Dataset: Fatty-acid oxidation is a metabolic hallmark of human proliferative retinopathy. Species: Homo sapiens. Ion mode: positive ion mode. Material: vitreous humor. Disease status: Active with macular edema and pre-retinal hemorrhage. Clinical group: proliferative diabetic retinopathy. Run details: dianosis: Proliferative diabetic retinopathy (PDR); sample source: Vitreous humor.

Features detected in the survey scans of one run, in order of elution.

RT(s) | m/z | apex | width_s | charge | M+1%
520 | 424.955 | 1.5e5 | 4 | - | -
520 | 269.949 | 1.4e5 | 4 | - | -
520 | 400.939 | 1.4e5 | 4 | - | -
520 | 300.961 | 1.3e5 | 4 | - | -
520 | 150.825 | 1.2e5 | 6 | - | -
520 | 245.995 | 1.0e5 | 5 | - | -
520 | 95.545 | 9.4e4 | 5 | - | -
520 | 262.128 | 8.6e4 | 5 | - | -
520 | 255.939 | 8.6e4 | 7 | - | -
520 | 405.957 | 8.1e4 | 5 | - | -
520 | 395.960 | 8.0e4 | 3 | - | -
520 | 296.943 | 7.8e4 | 4 | - | -
520 | 115.059 | 7.1e4 | 5 | - | -
520 | 382.928 | 7.1e4 | 3 | - | -
520 | 220.981 | 6.9e4 | 5 | - | -
520 | 255.091 | 6.9e4 | 4 | - | -
520 | 201.974 | 6.9e4 | 3 | - | -
520 | 402.936 | 6.8e4 | 4 | - | -
520 | 150.027 | 6.7e4 | 57 | - | -
520 | 304.969 | 6.6e4 | 4 | - | -
521 | 94.547 | 6.3e5 | 6 | - | -
521 | 309.974 | 6.2e5 | 4 | 1 | 27
521 | 83.038 | 5.5e5 | 4 | - | -
521 | 146.030 | 3.9e5 | 6 | - | -
521 | 164.067 | 3.6e5 | 7 | 1 | 11
521 | 193.063 | 3.4e5 | 6 | 1 | 10
521 | 170.047 | 3.1e5 | 7 | - | -
521 | 83.015 | 2.8e5 | 6 | - | -
521 | 268.013 | 2.5e5 | 4 | 1 | 20
521 | 151.246 | 2.0e5 | 6 | 1 | 11
521 | 287.959 | 1.8e5 | 4 | - | -
521 | 184.097 | 1.7e5 | 18 | - | -
521 | 425.952 | 1.6e5 | 4 | 1 | 39
521 | 339.967 | 1.6e5 | 4 | - | -
521 | 288.956 | 1.6e5 | 4 | - | -
521 | 270.945 | 1.5e5 | 5 | 1 | 27
521 | 378.996 | 1.5e5 | 4 | - | -
521 | 338.970 | 1.4e5 | 4 | - | -
521 | 327.985 | 1.3e5 | 4 | - | -
521 | 382.941 | 1.2e5 | 6 | - | -
521 | 165.051 | 1.1e5 | 7 | - | -
521 | 237.021 | 9.4e4 | 3 | - | -
521 | 155.030 | 8.6e4 | 5 | - | -
521 | 401.940 | 8.3e4 | 5 | - | -
521 | 379.997 | 6.7e4 | 3 | - | -
521 | 380.993 | 6.0e4 | 2 | - | -
521 | 197.041 | 5.8e4 | 3 | - | -
521 | 302.898 | 5.7e4 | 4 | - | -
521 | 144.102 | 7.8e5 | 5 | 1 | 10
521 | 83.060 | 7.2e5 | 41 | - | -
521 | 114.558 | 3.5e5 | 6 | - | -
521 | 423.955 | 2.1e5 | 5 | - | -
521 | 180.073 | 1.1e5 | 3 | - | -
521 | 262.165 | 7.1e4 | 3 | - | -
521 | 336.935 | 6.9e4 | 4 | - | -
521 | 246.171 | 6.3e4 | 3 | - | -
522 | 281.979 | 9.4e4 | 5 | - | -
522 | 168.565 | 8.5e4 | 2 | - | -
522 | 71.029 | 7.8e4 | 5 | - | -
522 | 110.011 | 1.4e5 | 3 | - | -
522 | 167.107 | 6.1e4 | 12 | - | -
523 | 100.112 | 1.4e5 | 86 | - | -
523 | 239.016 | 7.6e4 | 5 | - | -
524 | 111.012 | 4.8e5 | 4 | - | -
524 | 318.937 | 7.1e4 | 6 | - | -
524 | 166.053 | 5.9e4 | 4 | - | -
525 | 260.149 | 3.5e5 | 4 | 1 | 9
525 | 203.139 | 1.1e5 | 5 | - | -
525 | 214.084 | 8.9e4 | 17 | - | -
526 | 84.960 | 5.0e5 | 2 | - | -
527 | 179.107 | 7.4e4 | 20 | - | -
527 | 141.000 | 8.8e5 | 23 | - | -
527 | 166.086 | 5.8e5 | 34 | - | -
527 | 330.170 | 3.3e5 | 5 | 2 | 49
527 | 85.028 | 1.8e5 | 2 | - | -
527 | 280.993 | 1.8e5 | 7 | - | -
527 | 214.095 | 1.3e5 | 56 | 1 | 25
527 | 117.091 | 7.8e4 | 37 | - | -
527 | 230.186 | 5.7e4 | 4 | - | -
528 | 216.085 | 6.7e5 | 109 | - | -
528 | 90.526 | 6.1e5 | 2 | - | -
528 | 172.133 | 1.2e5 | 7 | - | -
528 | 140.107 | 1.1e5 | 21 | - | -
528 | 266.927 | 1.1e5 | 6 | - | -
528 | 284.938 | 9.4e4 | 4 | - | -
528 | 176.128 | 7.7e4 | 7 | - | -
528 | 334.915 | 5.9e4 | 5 | - | -
528 | 239.966 | 3.9e5 | 5 | 1 | 15
528 | 216.951 | 9.3e4 | 5 | - | -
528 | 198.940 | 9.1e4 | 5 | - | -
528 | 307.954 | 8.8e4 | 6 | - | -
529 | 145.049 | 5.0e5 | 4 | 1 | 7
529 | 182.985 | 3.6e5 | 42 | - | -
529 | 257.977 | 1.5e5 | 6 | - | -
529 | 125.983 | 1.2e5 | 3 | - | -
529 | 203.793 | 1.0e5 | 5 | - | -
529 | 115.075 | 6.4e4 | 24 | - | -
529 | 70.013 | 6.2e4 | 3 | - | -
530 | 102.034 | 8.0e5 | 4 | - | -
530 | 226.105 | 2.6e5 | 5 | - | -
530 | 242.079 | 1.5e5 | 5 | - | -
530 | 81.520 | 1.2e5 | 4 | - | -
530 | 273.917 | 1.1e5 | 13 | - | -
531 | 165.114 | 9.5e4 | 10 | - | -
531 | 204.119 | 2.0e5 | 2 | - | -
531 | 167.009 | 8.0e4 | 4 | - | -
531 | 97.991 | 7.8e4 | 13 | - | -
531 | 112.978 | 7.3e4 | 8 | - | -
532 | 262.165 | 4.8e5 | 5 | 1 | 15
532 | 171.006 | 2.7e5 | 13 | - | -
532 | 81.521 | 1.5e5 | 7 | - | -
532 | 126.983 | 7.7e4 | 10 | - | -
532 | 91.027 | 7.7e4 | 12 | - | -
532 | 256.947 | 6.3e4 | 10 | - | -
532 | 111.039 | 3.3e5 | 13 | - | -
532 | 296.971 | 2.9e5 | 12 | - | -
532 | 169.009 | 7.3e4 | 10 | - | -
533 | 214.917 | 9.8e5 | 10 | - | -
533 | 185.023 | 4.5e5 | 14 | 1 | 7
533 | 122.547 | 3.7e5 | 14 | - | -
533 | 99.531 | 3.0e5 | 10 | - | -
533 | 266.152 | 1.6e5 | 18 | 1 | 17
533 | 79.018 | 1.4e5 | 12 | - | -
533 | 102.535 | 1.1e5 | 7 | - | -
533 | 385.902 | 1.0e5 | 9 | - | -
533 | 168.010 | 8.5e4 | 12 | - | -
533 | 362.886 | 7.6e4 | 9 | - | -
533 | 462.845 | 6.6e4 | 10 | - | -
533 | 255.944 | 1.1e6 | 12 | - | -
533 | 102.034 | 9.6e5 | 5 | - | -
533 | 152.947 | 3.6e5 | 24 | - | -
533 | 232.928 | 3.5e5 | 13 | - | -
533 | 273.955 | 2.5e5 | 12 | - | -
533 | 193.974 | 2.2e5 | 24 | - | -
533 | 145.000 | 7.5e4 | 12 | - | -
534 | 90.526 | 9.1e5 | 10 | - | -
534 | 208.039 | 6.4e5 | 14 | - | -
534 | 129.979 | 4.5e5 | 15 | - | -
534 | 344.875 | 1.1e5 | 10 | - | -
534 | 323.931 | 1.6e5 | 18 | - | -
534 | 88.953 | 1.1e5 | 11 | - | -
534 | 412.863 | 9.9e4 | 9 | - | -
535 | 217.107 | 7.8e5 | 18 | - | -
535 | 300.916 | 1.3e5 | 16 | - | -
535 | 214.084 | 1.1e5 | 17 | - | -
535 | 127.990 | 8.3e4 | 14 | - | -
535 | 167.009 | 7.9e4 | 8 | - | -
536 | 282.905 | 5.4e5 | 18 | 1 | 5
536 | 100.076 | 4.4e5 | 46 | - | -
536 | 350.892 | 3.2e5 | 24 | - | -
536 | 77.039 | 6.5e4 | 6 | - | -
536 | 339.069 | 6.1e4 | 11 | - | -
536 | 102.034 | 7.2e5 | 8 | - | -
536 | 118.065 | 6.1e5 | 3 | - | -
537 | 146.980 | 5.5e5 | 82 | - | -
537 | 184.097 | 8.8e4 | 4 | - | -
537 | 179.064 | 6.0e4 | 20 | - | -
537 | 141.000 | 8.9e5 | 16 | - | -
537 | 141.066 | 8.0e5 | 4 | 1 | 5
537 | 138.055 | 2.5e5 | 5 | 1 | 6
537 | 339.155 | 1.2e5 | 3 | - | -
537 | 125.989 | 1.2e5 | 4 | - | -
538 | 123.092 | 7.5e5 | 8 | 1 | 9
538 | 394.858 | 1.2e5 | 15 | - | -
538 | 159.969 | 6.6e4 | 8 | - | -
538 | 83.060 | 4.7e5 | 4 | - | -
538 | 248.149 | 3.7e5 | 5 | 1 | 14
538 | 102.970 | 8.2e4 | 13 | - | -
538 | 173.078 | 6.5e4 | 18 | - | -
539 | 102.091 | 1.5e5 | 8 | - | -
539 | 418.880 | 1.0e5 | 23 | - | -
539 | 416.840 | 6.7e4 | 13 | - | -
539 | 184.094 | 7.4e5 | 5 | 1 | 11
539 | 200.068 | 4.3e5 | 5 | - | -
539 | 162.347 | 3.1e5 | 6 | - | -
539 | 125.021 | 1.3e5 | 5 | - | -
539 | 103.956 | 1.1e5 | 20 | - | -
539 | 161.877 | 8.5e4 | 6 | - | -
539 | 103.039 | 6.7e4 | 5 | - | -
540 | 161.879 | 2.0e5 | 6 | - | -
540 | 81.520 | 1.1e5 | 3 | - | -
540 | 88.112 | 1.0e5 | 4 | - | -
540 | 125.989 | 9.7e4 | 4 | - | -
540 | 143.082 | 8.5e4 | 6 | - | -
540 | 230.140 | 7.0e4 | 9 | - | -
540 | 170.958 | 5.7e4 | 14 | - | -
541 | 353.220 | 2.6e5 | 8 | 1 | 22
541 | 188.128 | 2.6e5 | 5 | 1 | 9
541 | 112.018 | 5.7e4 | 3 | - | -
541 | 163.109 | 4.6e5 | 6 | - | -
541 | 158.040 | 1.2e5 | 2 | - | -
541 | 125.984 | 8.5e4 | 3 | - | -
541 | 94.045 | 6.8e4 | 3 | - | -
542 | 81.521 | 7.3e4 | 2 | - | -
542 | 200.184 | 6.4e4 | 5 | - | -
542 | 269.124 | 5.7e4 | 3 | - | -
543 | 279.191 | 1.1e5 | 4 | - | -
543 | 102.535 | 6.3e4 | 3 | - | -
543 | 117.465 | 7.8e4 | 2 | - | -
543 | 118.712 | 6.9e4 | 2 | - | -
544 | 119.083 | 4.4e5 | 5 | - | -
544 | 235.165 | 1.9e5 | 3 | - | -
544 | 273.121 | 1.2e5 | 4 | - | -
544 | 165.113 | 7.2e4 | 6 | - | -
544 | 301.173 | 5.8e4 | 4 | - | -
545 | 142.991 | 7.3e4 | 13 | - | -
545 | 81.521 | 6.4e4 | 4 | - | -
546 | 167.089 | 6.3e4 | 12 | - | -
546 | 214.084 | 8.4e4 | 6 | - | -
547 | 143.997 | 8.2e5 | 12 | 1 | 5
547 | 220.934 | 2.6e5 | 28 | - | -
547 | 304.896 | 6.1e4 | 10 | - | -
549 | 100.076 | 4.3e5 | 7 | - | -
549 | 288.922 | 3.4e5 | 18 | - | -
549 | 165.114 | 6.6e4 | 3 | - | -
549 | 101.071 | 6.3e4 | 86 | - | -
549 | 146.980 | 6.2e5 | 7 | - | -
549 | 250.178 | 1.9e5 | 31 | - | -
549 | 241.031 | 1.2e5 | 8 | - | -
550 | 129.052 | 1.3e5 | 10 | - | -
552 | 265.177 | 8.2e4 | 13 | - | -
552 | 149.023 | 6.9e5 | 58 | - | -
553 | 175.114 | 7.4e4 | 2 | - | -
554 | 84.960 | 1.2e6 | 24 | - | -
554 | 83.060 | 5.0e5 | 9 | - | -
554 | 175.114 | 1.3e5 | 2 | - | -
554 | 330.170 | 1.0e5 | 4 | 2 | 33
554 | 70.065 | 8.0e4 | 3 | - | -
554 | 292.198 | 6.8e4 | 6 | - | -
555 | 411.011 | 6.4e4 | 7 | - | -
555 | 349.041 | 1.0e5 | 6 | - | -
555 | 214.084 | 1.0e5 | 13 | - | -
555 | 254.092 | 8.9e4 | 6 | - | -
555 | 152.071 | 8.7e4 | 28 | - | -
555 | 409.160 | 7.5e4 | 5 | - | -
555 | 77.039 | 6.5e4 | 8 | - | -
556 | 176.116 | 6.5e5 | 6 | 1 | 5
556 | 158.092 | 4.4e5 | 5 | 1 | 8
556 | 100.076 | 4.2e5 | 4 | - | -
556 | 130.097 | 4.1e5 | 5 | 1 | 7
556 | 281.053 | 2.6e5 | 7 | - | -
556 | 179.090 | 2.1e5 | 6 | - | -
556 | 371.212 | 1.6e5 | 4 | 1 | 13
556 | 349.230 | 1.5e5 | 4 | 1 | 15
556 | 157.108 | 1.1e5 | 5 | - | -
556 | 175.383 | 1.0e5 | 6 | - | -
556 | 165.114 | 6.6e4 | 19 | - | -
556 | 387.177 | 6.5e4 | 4 | - | -
556 | 174.857 | 6.4e4 | 5 | - | -
556 | 180.074 | 6.3e4 | 5 | - | -
556 | 219.083 | 6.0e5 | 6 | 1 | 8
556 | 213.075 | 3.5e5 | 5 | 1 | 8
556 | 259.071 | 1.7e5 | 6 | - | -
556 | 235.057 | 7.8e4 | 6 | - | -
557 | 393.194 | 6.1e4 | 4 | - | -
557 | 417.028 | 5.8e4 | 6 | - | -
558 | 217.155 | 4.6e5 | 5 | 1 | 12
558 | 146.980 | 5.2e5 | 2 | 1 | 5
559 | 179.118 | 1.8e5 | 6 | 1 | 18
559 | 189.135 | 9.6e5 | 6 | 1 | 7
560 | 116.071 | 1.2e6 | 3 | 1 | 6
560 | 100.076 | 3.9e5 | 4 | - | -
560 | 184.097 | 6.3e4 | 3 | - | -
561 | 212.103 | 3.7e5 | 5 | 1 | 10
561 | 226.951 | 8.1e4 | 12 | - | -
562 | 133.097 | 7.2e5 | 10 | - | -
562 | 70.065 | 1.9e5 | 13 | - | -
562 | 239.031 | 1.2e5 | 6 | - | -
562 | 307.019 | 6.6e4 | 6 | - | -
562 | 166.086 | 5.1e5 | 3 | - | -
562 | 115.087 | 3.0e5 | 11 | 1 | 7
562 | 177.061 | 2.2e5 | 6 | - | -
563 | 217.107 | 6.7e5 | 5 | - | -
563 | 100.076 | 4.1e5 | 10 | - | -
564 | 141.000 | 9.1e5 | 23 | - | -
564 | 141.113 | 2.0e5 | 8 | - | -
566 | 214.084 | 1.0e5 | 13 | - | -
566 | 184.097 | 8.3e4 | 73 | - | -
566 | 166.086 | 5.3e5 | 24 | - | -
567 | 191.077 | 5.9e5 | 2 | - | -
567 | 84.081 | 3.3e5 | 2 | - | -
568 | 253.047 | 2.2e5 | 8 | 1 | 12
568 | 321.034 | 1.1e5 | 8 | - | -
568 | 155.079 | 7.9e4 | 10 | - | -
568 | 217.107 | 6.6e5 | 3 | - | -
568 | 149.023 | 6.1e5 | 4 | - | -
568 | 231.065 | 2.7e5 | 6 | - | -
568 | 158.117 | 2.0e5 | 5 | - | -
568 | 207.051 | 1.3e5 | 5 | - | -
568 | 226.086 | 1.3e5 | 5 | - | -
568 | 331.165 | 1.2e5 | 5 | 1 | 16
569 | 191.077 | 1.1e6 | 5 | 1 | 5
569 | 84.081 | 9.4e5 | 2 | 1 | 5
569 | 148.116 | 8.6e5 | 5 | 1 | 3
569 | 129.102 | 4.8e5 | 5 | 1 | 8
569 | 189.134 | 4.7e5 | 7 | - | -
569 | 359.164 | 1.3e5 | 4 | - | -
569 | 353.147 | 1.3e5 | 5 | - | -
570 | 178.059 | 7.2e5 | 9 | - | -
570 | 110.071 | 6.7e5 | 8 | 1 | 4
570 | 194.033 | 6.0e4 | 7 | - | -
571 | 215.139 | 6.5e4 | 17 | - | -
571 | 203.150 | 7.0e4 | 5 | - | -
571 | 89.107 | 6.3e4 | 5 | - | -
572 | 72.081 | 4.9e5 | 5 | - | -
573 | 200.040 | 1.7e5 | 14 | - | -
575 | 240.029 | 5.8e4 | 14 | - | -
576 | 118.065 | 6.5e5 | 9 | - | -
577 | 214.084 | 1.1e5 | 15 | - | -
578 | 149.023 | 6.8e5 | 7 | - | -
579 | 165.114 | 5.9e4 | 30 | - | -
581 | 84.960 | 5.7e5 | 4 | - | -
581 | 288.922 | 2.5e5 | 163 | - | -
582 | 266.152 | 5.8e4 | 15 | - | -
583 | 100.076 | 4.3e5 | 364 | - | -
584 | 144.102 | 3.4e5 | 6 | 1 | 9
584 | 159.969 | 2.7e5 | 2 | - | -
584 | 138.995 | 2.4e5 | 2 | - | -
584 | 113.964 | 2.4e5 | 2 | - | -
584 | 203.052 | 1.2e5 | 2 | - | -
584 | 154.990 | 1.1e5 | 2 | - | -
584 | 180.990 | 8.5e4 | 2 | - | -
584 | 110.020 | 6.9e4 | 2 | - | -
584 | 139.963 | 6.8e4 | 3 | - | -
584 | 161.969 | 6.8e4 | 3 | - | -
584 | 98.512 | 6.5e4 | 2 | - | -
584 | 114.091 | 7.8e5 | 77 | - | -
584 | 217.107 | 7.8e5 | 32 | - | -
587 | 214.084 | 1.1e5 | 13 | - | -
588 | 205.092 | 2.2e5 | 5 | 1 | 9
588 | 183.110 | 2.0e5 | 5 | - | -
588 | 84.081 | 6.6e4 | 6 | - | -
588 | 130.086 | 9.4e5 | 5 | 1 | 6
588 | 214.085 | 9.7e4 | 13 | - | -
589 | 267.063 | 5.8e4 | 5 | - | -
589 | 166.086 | 4.3e5 | 63 | - | -
590 | 149.023 | 6.8e5 | 38 | - | -
594 | 178.086 | 1.1e5 | 5 | - | -
595 | 214.084 | 1.0e5 | 12 | - | -
598 | 265.112 | 7.3e4 | 5 | - | -
601 | 250.178 | 2.2e5 | 237 | - | -
602 | 188.176 | 5.6e5 | 8 | 1 | 9
602 | 214.084 | 1.1e5 | 12 | - | -
602 | 158.964 | 7.0e4 | 158 | - | -
610 | 241.155 | 1.1e5 | 27 | - | -
612 | 90.977 | 1.5e5 | 192 | - | -
612 | 157.084 | 1.0e5 | 183 | - | -
613 | 84.960 | 4.8e5 | 16 | - | -
613 | 214.084 | 1.2e5 | 10 | - | -
614 | 226.951 | 1.3e5 | 160 | - | -
616 | 178.086 | 6.5e4 | 6 | - | -
619 | 164.930 | 7.5e4 | 143 | - | -
620 | 217.107 | 8.0e5 | 15 | - | -
620 | 149.023 | 7.2e5 | 7 | - | -
620 | 231.170 | 6.1e4 | 5 | - | -
620 | 114.091 | 7.9e5 | 15 | - | -
620 | 84.960 | 4.8e5 | 20 | - | -
621 | 214.085 | 1.3e5 | 5 | - | -
621 | 214.084 | 1.3e5 | 12 | - | -
623 | 77.039 | 5.9e4 | 5 | - | -
623 | 118.065 | 6.9e5 | 135 | - | -
625 | 198.124 | 4.0e5 | 6 | 1 | 9
626 | 220.105 | 3.0e5 | 5 | 1 | 9
626 | 236.079 | 1.2e5 | 5 | 1 | 10
626 | 154.134 | 7.5e4 | 6 | - | -
627 | 149.023 | 6.5e5 | 5 | - | -
628 | 229.155 | 1.0e6 | 6 | 1 | 12
630 | 104.107 | 6.7e5 | 6 | 1 | 6
630 | 280.092 | 4.1e5 | 5 | 1 | 12
630 | 113.107 | 2.6e5 | 9 | 1 | 7
630 | 296.066 | 6.6e4 | 5 | - | -
632 | 214.084 | 1.2e5 | 8 | - | -
633 | 114.091 | 7.6e5 | 3 | - | -
634 | 141.000 | 9.9e5 | 65 | - | -
634 | 129.052 | 1.6e5 | 216 | - | -
634 | 217.107 | 8.3e5 | 12 | - | -
634 | 149.023 | 7.2e5 | 7 | - | -
634 | 173.081 | 1.3e5 | 220 | - | -
636 | 214.084 | 1.1e5 | 9 | - | -
641 | 149.023 | 6.0e5 | 3 | - | -
643 | 214.085 | 1.1e5 | 12 | - | -
643 | 144.982 | 7.8e5 | 6 | - | -
644 | 114.091 | 7.3e5 | 6 | - | -
644 | 149.023 | 6.2e5 | 5 | - | -
645 | 114.091 | 7.4e5 | 6 | - | -
649 | 142.948 | 7.3e4 | 132 | - | -
653 | 77.039 | 6.0e4 | 22 | - | -
654 | 144.982 | 7.9e5 | 13 | - | -
654 | 122.547 | 5.9e4 | 3 | - | -
655 | 114.091 | 7.1e5 | 6 | - | -
657 | 214.084 | 1.2e5 | 22 | - | -
658 | 149.023 | 6.4e5 | 5 | - | -
661 | 205.155 | 2.5e5 | 8 | 1 | 10
664 | 141.000 | 9.7e5 | 34 | - | -
664 | 114.091 | 7.5e5 | 28 | - | -
664 | 217.107 | 7.2e5 | 18 | - | -
664 | 149.023 | 6.6e5 | 13 | - | -
664 | 77.039 | 5.8e4 | 9 | - | -
666 | 144.982 | 7.6e5 | 56 | - | -
667 | 214.085 | 1.1e5 | 30 | - | -
